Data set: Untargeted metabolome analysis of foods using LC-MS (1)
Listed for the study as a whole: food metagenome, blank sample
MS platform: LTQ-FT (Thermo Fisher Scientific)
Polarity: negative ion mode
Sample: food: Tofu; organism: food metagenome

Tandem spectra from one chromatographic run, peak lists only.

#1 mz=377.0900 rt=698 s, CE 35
112.886 ... 3%
143.047 ... 5%
161.037 ... 100%
178.971 ... 36%
221.092 ... 8%
262.843 ... 12%
280.864 ... 35%
341.009 ... 25%

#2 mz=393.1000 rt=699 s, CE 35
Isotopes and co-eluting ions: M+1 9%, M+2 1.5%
355.248 ... 100%
356.261 ... 8%
357.218 ... 11%

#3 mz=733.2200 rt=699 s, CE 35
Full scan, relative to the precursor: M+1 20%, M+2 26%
229.171 ... 100%
663.390 ... 53%
697.244 ... 88%

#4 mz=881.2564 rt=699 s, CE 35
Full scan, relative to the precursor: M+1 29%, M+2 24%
317.002 ... 51%
340.827 ... 28%
666.364 ... 33%
783.014 ... 30%
862.250 ... 100%

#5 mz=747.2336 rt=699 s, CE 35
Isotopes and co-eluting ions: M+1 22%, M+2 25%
241.182 ... 39%
243.122 ... 61%
284.169 ... 69%
390.166 ... 57%
403.879 ... 77%
504.324 ... 61%
583.447 ... 30%
672.033 ... 46%
710.022 ... 100%
711.303 ... 87%

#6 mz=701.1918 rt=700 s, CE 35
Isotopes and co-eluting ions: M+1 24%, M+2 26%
341.072 ... 2%
383.183 ... 2%
442.960 ... 2%
539.175 ... 3%
665.271 ... 100%

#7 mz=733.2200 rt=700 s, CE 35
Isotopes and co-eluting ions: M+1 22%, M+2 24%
376.361 ... 51%
695.609 ... 43%
715.399 ... 100%

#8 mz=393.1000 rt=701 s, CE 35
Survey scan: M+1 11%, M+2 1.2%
355.263 ... 100%
356.242 ... 6%
357.313 ... 8%

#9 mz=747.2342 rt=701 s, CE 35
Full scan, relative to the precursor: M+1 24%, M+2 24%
225.235 ... 44%
240.998 ... 41%
241.940 ... 54%
541.214 ... 33%
549.241 ... 78%
556.954 ... 36%
564.900 ... 59%
566.289 ... 52%
583.976 ... 100%
585.453 ... 27%
600.877 ... 14%
614.975 ... 85%
673.549 ... 33%
703.395 ... 95%
711.244 ... 70%

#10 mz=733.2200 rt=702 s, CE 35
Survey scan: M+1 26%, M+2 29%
288.939 ... 53%
556.402 ... 80%
715.344 ... 100%

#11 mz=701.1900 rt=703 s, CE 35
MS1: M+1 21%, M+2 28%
341.036 ... 2%
383.315 ... 2%
442.943 ... 2%
503.034 ... 3%
539.236 ... 4%
665.252 ... 100%

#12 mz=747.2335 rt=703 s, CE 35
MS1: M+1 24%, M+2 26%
243.019 ... 100%
345.236 ... 17%
503.060 ... 37%
504.256 ... 18%
540.303 ... 7%
584.360 ... 33%
601.202 ... 9%
649.618 ... 21%
671.028 ... 53%
703.439 ... 22%
708.363 ... 20%
709.411 ... 57%
710.310 ... 53%

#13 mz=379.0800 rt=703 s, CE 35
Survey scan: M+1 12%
143.049 ... 3%
160.957 ... 58%
162.018 ... 11%
178.908 ... 18%
179.969 ... 2%
215.061 ... 2%
217.126 ... 6%
221.050 ... 6%
262.823 ... 6%
280.901 ... 13%
281.960 ... 6%
341.171 ... 100%
342.069 ... 41%
343.253 ... 24%

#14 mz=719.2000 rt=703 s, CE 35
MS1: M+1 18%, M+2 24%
214.262 ... 42%
289.224 ... 38%
437.042 ... 30%
466.082 ... 37%
503.040 ... 86%
504.578 ... 49%
557.260 ... 100%
700.440 ... 51%

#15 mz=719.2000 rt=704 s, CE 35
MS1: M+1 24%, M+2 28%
214.174 ... 88%
497.327 ... 100%
503.306 ... 20%
538.440 ... 21%
583.102 ... 67%

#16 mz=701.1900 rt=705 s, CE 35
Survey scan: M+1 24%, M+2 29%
442.957 ... 3%
503.114 ... 3%
539.171 ... 3%
665.268 ... 100%

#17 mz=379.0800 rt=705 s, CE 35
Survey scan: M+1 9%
160.932 ... 14%
161.972 ... 2%
178.951 ... 6%
217.025 ... 9%
280.928 ... 5%
341.156 ... 100%
342.170 ... 31%
343.162 ... 13%

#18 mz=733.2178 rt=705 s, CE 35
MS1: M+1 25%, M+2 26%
228.113 ... 8%
230.966 ... 73%
390.995 ... 19%
392.391 ... 6%
393.313 ... 32%
439.463 ... 22%
503.272 ... 7%
541.216 ... 38%
549.911 ... 5%
573.309 ... 10%
655.291 ... 100%
659.356 ... 18%
697.128 ... 16%
699.174 ... 22%
716.335 ... 14%
717.148 ... 84%

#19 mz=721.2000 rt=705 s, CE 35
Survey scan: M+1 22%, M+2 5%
303.151 ... 3%
365.134 ... 2%
379.285 ... 13%
436.137 ... 5%
439.059 ... 34%
451.236 ... 8%
498.966 ... 4%
499.570 ... 12%
503.504 ... 4%
529.133 ... 4%
541.454 ... 6%
559.155 ... 100%
601.236 ... 9%
656.052 ... 5%
661.251 ... 29%
703.624 ... 3%

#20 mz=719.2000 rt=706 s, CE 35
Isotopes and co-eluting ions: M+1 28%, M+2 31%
504.480 ... 100%

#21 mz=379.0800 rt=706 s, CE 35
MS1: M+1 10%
160.949 ... 4%
179.068 ... 2%
215.065 ... 2%
216.101 ... 2%
216.996 ... 8%
341.154 ... 100%
342.130 ... 33%
343.234 ... 10%

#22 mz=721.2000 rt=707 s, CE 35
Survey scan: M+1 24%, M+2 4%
245.264 ... 3%
341.216 ... 5%
365.098 ... 3%
377.192 ... 8%
378.165 ... 7%
379.136 ... 100%
439.240 ... 23%
455.194 ... 3%
499.369 ... 12%
539.051 ... 2%
541.169 ... 8%
559.293 ... 31%
626.176 ... 5%

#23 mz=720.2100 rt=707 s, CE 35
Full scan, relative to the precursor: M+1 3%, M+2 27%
427.202 ... 50%
559.425 ... 100%

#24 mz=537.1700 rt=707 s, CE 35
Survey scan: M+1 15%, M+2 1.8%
176.981 ... 2%
195.068 ... 100%

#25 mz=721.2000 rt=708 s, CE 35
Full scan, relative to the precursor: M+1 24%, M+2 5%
217.054 ... 3%
377.154 ... 5%
379.140 ... 100%
439.306 ... 8%
469.162 ... 10%
504.875 ... 3%
541.458 ... 15%
558.942 ... 20%

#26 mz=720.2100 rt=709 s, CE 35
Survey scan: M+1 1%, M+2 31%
504.362 ... 100%
559.619 ... 42%
561.677 ... 40%

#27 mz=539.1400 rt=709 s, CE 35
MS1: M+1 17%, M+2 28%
377.180 ... 9%
503.251 ... 100%

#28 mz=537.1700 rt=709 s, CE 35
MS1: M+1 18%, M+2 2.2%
195.022 ... 100%

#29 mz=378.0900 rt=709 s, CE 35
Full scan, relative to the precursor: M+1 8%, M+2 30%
215.031 ... 11%
341.154 ... 100%
342.203 ... 18%

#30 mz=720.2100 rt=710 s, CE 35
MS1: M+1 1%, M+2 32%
559.389 ... 100%

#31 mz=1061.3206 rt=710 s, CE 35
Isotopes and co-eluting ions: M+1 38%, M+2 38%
515.270 ... 100%
718.055 ... 77%

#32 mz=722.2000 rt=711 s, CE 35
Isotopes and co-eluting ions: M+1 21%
380.154 ... 100%
470.624 ... 46%
559.330 ... 40%

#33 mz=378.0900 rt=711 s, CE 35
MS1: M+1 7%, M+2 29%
215.019 ... 11%
341.180 ... 100%
342.133 ... 28%

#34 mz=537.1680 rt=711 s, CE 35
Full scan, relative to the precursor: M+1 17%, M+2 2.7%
195.089 ... 100%

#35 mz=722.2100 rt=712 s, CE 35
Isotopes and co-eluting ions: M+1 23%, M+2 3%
380.497 ... 14%
539.268 ... 78%
560.217 ... 100%

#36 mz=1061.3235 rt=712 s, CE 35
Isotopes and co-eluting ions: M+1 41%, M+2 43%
659.811 ... 100%

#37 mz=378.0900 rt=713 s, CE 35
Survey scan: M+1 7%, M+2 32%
215.014 ... 10%
341.135 ... 100%
342.123 ... 6%

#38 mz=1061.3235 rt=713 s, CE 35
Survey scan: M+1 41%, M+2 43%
770.039 ... 100%

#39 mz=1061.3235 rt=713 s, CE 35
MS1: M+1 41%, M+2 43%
976.394 ... 66%
1042.214 ... 100%

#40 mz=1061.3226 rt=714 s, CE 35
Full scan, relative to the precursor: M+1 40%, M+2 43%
850.227 ... 100%

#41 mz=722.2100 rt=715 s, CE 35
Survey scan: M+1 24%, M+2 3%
379.328 ... 100%
380.170 ... 45%
559.405 ... 41%

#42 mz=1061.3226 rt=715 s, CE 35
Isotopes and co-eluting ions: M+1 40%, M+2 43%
930.420 ... 100%

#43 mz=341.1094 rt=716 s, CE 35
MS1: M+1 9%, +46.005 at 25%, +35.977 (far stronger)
100.916 ... 7%
112.986 ... 21%
118.983 ... 15%
124.963 ... 2%
130.895 ... 7%
143.031 ... 20%
148.993 ... 3%
161.006 ... 15%
178.918 ... 100%
281.110 ... 2%

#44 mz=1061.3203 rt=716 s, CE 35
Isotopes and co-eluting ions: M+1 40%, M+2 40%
803.476 ... 49%
1042.988 ... 100%
1044.132 ... 52%

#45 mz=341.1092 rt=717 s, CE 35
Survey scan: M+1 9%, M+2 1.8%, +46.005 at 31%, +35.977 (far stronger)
100.959 ... 8%
112.955 ... 25%
118.932 ... 18%
131.043 ... 6%
143.003 ... 24%
148.998 ... 5%
160.931 ... 22%
178.872 ... 100%
280.987 ... 3%

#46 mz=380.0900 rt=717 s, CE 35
216.972 ... 14%
218.122 ... 5%
341.258 ... 86%
342.152 ... 100%
343.091 ... 9%
344.257 ... 8%

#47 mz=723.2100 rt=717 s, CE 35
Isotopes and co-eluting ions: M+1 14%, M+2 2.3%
381.185 ... 100%

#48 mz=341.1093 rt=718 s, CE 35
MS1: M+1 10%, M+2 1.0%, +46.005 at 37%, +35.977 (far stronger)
100.950 ... 8%
112.918 ... 14%
118.996 ... 12%
124.999 ... 2%
130.936 ... 9%
142.933 ... 22%
148.912 ... 3%
160.995 ... 20%
178.903 ... 100%
281.008 ... 3%

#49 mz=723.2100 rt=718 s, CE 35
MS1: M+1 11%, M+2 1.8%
467.221 ... 37%
573.196 ... 71%
661.153 ... 100%

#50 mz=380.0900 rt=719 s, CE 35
217.024 ... 12%
218.025 ... 4%
341.169 ... 100%
342.146 ... 100%
343.147 ... 12%
344.138 ... 7%

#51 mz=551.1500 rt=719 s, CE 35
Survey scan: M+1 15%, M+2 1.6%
515.201 ... 100%

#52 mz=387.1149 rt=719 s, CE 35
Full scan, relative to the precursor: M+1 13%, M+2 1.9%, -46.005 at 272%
341.115 ... 100%

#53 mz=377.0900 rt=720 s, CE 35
215.055 ... 9%
341.226 ... 100%

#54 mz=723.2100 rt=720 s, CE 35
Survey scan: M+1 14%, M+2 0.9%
433.294 ... 61%
540.378 ... 29%
649.508 ... 100%

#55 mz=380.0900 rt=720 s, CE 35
217.061 ... 14%
218.058 ... 4%
341.160 ... 98%
342.138 ... 100%
343.232 ... 10%
344.166 ... 7%

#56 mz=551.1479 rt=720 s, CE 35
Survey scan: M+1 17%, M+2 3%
208.954 ... 100%
514.971 ... 90%

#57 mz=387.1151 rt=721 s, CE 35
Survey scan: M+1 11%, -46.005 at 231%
267.977 ... 3%
341.249 ... 100%

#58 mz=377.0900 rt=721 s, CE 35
215.072 ... 8%
341.161 ... 100%

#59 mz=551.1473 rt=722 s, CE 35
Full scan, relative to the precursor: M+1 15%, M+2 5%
191.192 ... 100%
209.087 ... 60%
376.936 ... 27%

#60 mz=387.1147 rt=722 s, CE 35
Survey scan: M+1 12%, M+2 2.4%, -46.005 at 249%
341.175 ... 100%

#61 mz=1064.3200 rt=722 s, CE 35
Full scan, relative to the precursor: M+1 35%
988.022 ... 100%

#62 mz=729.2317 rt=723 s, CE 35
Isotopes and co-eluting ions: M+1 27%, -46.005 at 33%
387.280 ... 69%
446.788 ... 100%

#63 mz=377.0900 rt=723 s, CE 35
215.085 ... 8%
341.131 ... 100%
